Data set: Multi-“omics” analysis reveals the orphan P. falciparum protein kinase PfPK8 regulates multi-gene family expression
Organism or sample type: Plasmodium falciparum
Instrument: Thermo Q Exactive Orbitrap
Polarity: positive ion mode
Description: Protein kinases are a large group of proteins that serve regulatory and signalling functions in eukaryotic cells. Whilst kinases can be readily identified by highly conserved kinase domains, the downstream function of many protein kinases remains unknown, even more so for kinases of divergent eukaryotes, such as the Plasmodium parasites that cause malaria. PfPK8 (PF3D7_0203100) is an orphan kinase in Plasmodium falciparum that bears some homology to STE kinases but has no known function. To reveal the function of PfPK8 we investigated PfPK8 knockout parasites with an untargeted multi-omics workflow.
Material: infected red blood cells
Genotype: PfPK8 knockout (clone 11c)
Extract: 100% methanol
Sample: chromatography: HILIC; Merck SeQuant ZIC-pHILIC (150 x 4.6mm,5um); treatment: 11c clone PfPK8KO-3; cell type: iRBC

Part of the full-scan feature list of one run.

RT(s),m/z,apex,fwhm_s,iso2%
224,763.531,3.7e6,15,-
224,605.548,3.2e6,21,-
224,760.513,1.3e6,14,-
225,1030.803,1.6e6,12,-
225,904.590,1.2e6,13,-
226,784.512,2.1e6,14,-
226,1004.788,1.6e6,9,-
226,1032.817,1.5e6,10,-
226,820.165,1.2e6,11,-
227,834.222,1.4e7,15,59
227,908.242,8.3e6,16,-
227,613.559,8.1e6,16,-
227,909.241,7.7e6,15,-
227,689.180,4.3e6,14,-
227,984.258,4.2e6,16,-
227,983.261,4.1e6,22,-
227,882.605,3.0e6,18,-
227,774.259,2.8e6,12,-
227,880.589,2.4e6,17,-
227,339.288,2.3e6,15,-
227,586.540,2.2e6,16,-
227,702.230,2.0e6,12,-
227,854.575,1.9e6,14,-
227,627.220,1.9e6,14,-
227,878.574,1.7e6,14,-
227,848.276,1.7e6,15,-
227,684.555,1.6e6,12,-
227,850.267,1.6e6,15,36
227,849.274,1.5e6,14,-
227,986.254,1.4e6,15,-
227,624.556,1.2e6,15,-
227,746.148,1.2e6,15,63
227,821.167,1.1e6,8,34
227,598.540,1.1e6,13,-
228,760.203,1.7e7,15,58
230,660.555,9.1e6,14,-
230,982.263,4.5e6,21,-
230,608.524,4.3e6,14,-
230,626.220,3.3e6,15,-
230,700.242,2.9e6,14,-
230,776.249,1.9e6,13,-
230,690.179,1.9e6,15,-
230,584.525,1.9e6,13,-
230,663.453,1.2e6,16,-
230,638.571,2.2e7,14,-
230,610.184,2.0e7,13,-
230,686.183,2.0e7,14,50
230,612.556,1.9e7,15,-
230,612.161,1.8e7,14,-
230,536.165,1.7e7,15,-
230,634.540,1.3e7,14,-
230,685.203,1.2e7,14,-
230,640.586,9.7e6,15,10
230,610.540,9.2e6,14,-
230,662.570,4.2e6,15,-
230,658.540,4.2e6,13,-
230,632.524,4.2e6,14,-
230,614.565,2.4e6,15,-
230,626.571,2.2e6,13,-
230,688.586,2.1e6,13,-
230,985.257,2.0e6,19,-
230,670.467,1.8e6,13,-
230,698.497,1.5e6,14,-
230,664.585,1.4e6,10,-
230,616.160,1.4e6,13,-
232,636.555,1.6e7,14,-
232,686.571,3.2e6,14,-
232,626.176,1.5e6,13,-
232,896.768,1.3e6,11,-
232,656.524,1.2e6,12,-
233,684.203,1.8e7,15,-
233,758.222,1.0e7,17,-
233,639.574,9.0e6,14,-
233,614.161,7.6e6,15,-
233,552.197,3.4e6,15,-
233,907.260,2.9e6,25,-
233,281.052,1.4e6,17,-
233,628.212,1.4e6,16,-
233,898.783,1.2e6,9,-
234,538.144,9.7e6,13,41
234,832.240,5.3e6,17,-
234,906.258,3.1e6,19,-
234,1056.284,2.9e6,27,82
234,1130.303,2.2e6,27,79
234,521.118,2.0e6,12,-
235,833.240,4.8e6,17,-
235,464.126,3.7e6,14,-
235,980.276,2.5e6,22,-
235,738.506,2.1e6,22,-
235,478.177,1.8e6,16,-
235,355.069,1.7e6,17,-
235,872.769,1.4e6,9,-
236,832.584,2.6e6,16,-
236,465.126,2.1e6,9,-
236,1054.296,1.6e6,24,-
236,1204.321,1.3e6,18,-
236,429.089,1.2e6,13,-
236,466.124,1.1e6,14,-
237,371.100,1.7e6,18,-
237,760.438,1.6e6,7,-
237,838.625,1.6e6,21,-
238,806.568,9.9e6,19,-
238,447.098,1.4e6,15,-
238,1128.314,1.2e6,16,-
239,86.952,2.0e6,8,-
241,782.569,4.3e7,24,-
241,808.584,3.5e7,22,-
241,780.553,1.8e7,20,-
241,810.598,1.8e7,31,-
241,836.615,8.7e6,28,-
241,834.599,7.1e6,20,-
241,766.536,3.9e6,22,-
241,714.506,3.5e6,33,-
241,794.567,3.5e6,23,-
241,740.521,3.5e6,28,-
241,796.584,2.4e6,21,-
241,89.842,2.0e6,18,-
241,297.082,1.6e6,17,-
241,822.601,1.5e6,17,-
241,87.063,1.2e6,9,-
241,804.552,1.2e6,13,-
242,744.549,8.4e6,53,-
242,760.731,2.8e6,4,-
242,87.175,2.7e6,13,-
242,807.572,4.9e6,19,-
242,87.399,3.6e6,14,-
242,769.555,1.8e6,29,-
242,87.511,1.7e6,23,-
242,318.227,1.5e6,7,-
243,758.569,9.9e7,29,-
243,786.600,6.2e7,105,-
243,784.584,5.2e7,30,-
243,756.553,3.9e7,23,-
243,772.584,7.3e6,30,-
243,770.566,4.2e6,25,-
243,731.539,3.2e6,24,-
243,795.573,1.9e6,16,-
243,778.534,1.5e6,8,-
243,87.287,1.4e6,17,-
244,812.613,5.9e6,72,27
244,754.537,3.2e6,20,-
245,760.584,2.7e8,103,-
245,732.553,4.2e7,39,-
245,746.568,2.6e7,69,-
245,748.582,7.0e6,117,-
245,742.535,5.9e6,33,-
245,768.550,4.0e6,31,-
245,716.520,3.8e6,92,-
245,87.400,3.6e6,15,-
245,728.521,3.1e6,21,-
245,690.506,1.1e6,16,-
246,87.623,4.0e6,16,-
247,304.211,1.2e6,10,-
248,761.588,1.2e8,105,-
248,718.537,9.0e6,166,-
248,730.535,8.2e6,22,-
248,760.771,2.0e6,5,-
248,190.144,1.7e6,86,-
248,539.147,1.3e6,6,-
248,1206.313,1.2e6,5,-
249,788.615,7.4e7,141,-
249,747.572,1.1e7,69,-
249,790.624,1.1e7,153,-
249,760.437,3.6e6,7,-
249,729.526,1.3e6,18,-
250,774.600,1.6e7,120,-
250,706.538,8.6e6,56,-
250,743.539,2.5e6,24,-
250,717.525,2.0e6,22,-
250,87.735,1.9e6,58,-
251,735.572,2.3e7,68,-
251,704.522,3.8e6,18,-
251,708.544,1.1e6,16,-
252,720.552,6.5e6,62,14
252,760.731,3.2e6,16,-
252,223.064,3.1e6,31,-
252,678.507,1.4e6,20,-
253,734.569,4.8e7,110,-
253,736.576,6.4e6,67,-
253,707.541,3.5e6,54,-
253,776.612,3.0e6,137,-
253,749.586,2.7e6,69,-
253,231.159,1.2e6,13,-
253,290.196,1.2e6,9,-
253,632.100,1.1e6,7,-
255,432.238,1.8e7,46,6
255,415.211,8.7e6,49,-
255,87.624,3.9e6,6,-
255,791.630,3.4e6,156,-
255,687.189,1.7e6,19,-
256,651.188,1.2e6,5,-
258,680.650,1.6e6,10,-
258,685.878,1.4e6,5,-
258,649.708,1.3e6,6,-
258,701.558,1.1e6,11,-
259,670.980,1.1e6,8,-
260,217.143,1.3e6,8,-
260,651.300,1.1e6,9,-
261,641.007,1.6e6,8,-
261,671.824,1.3e6,15,-
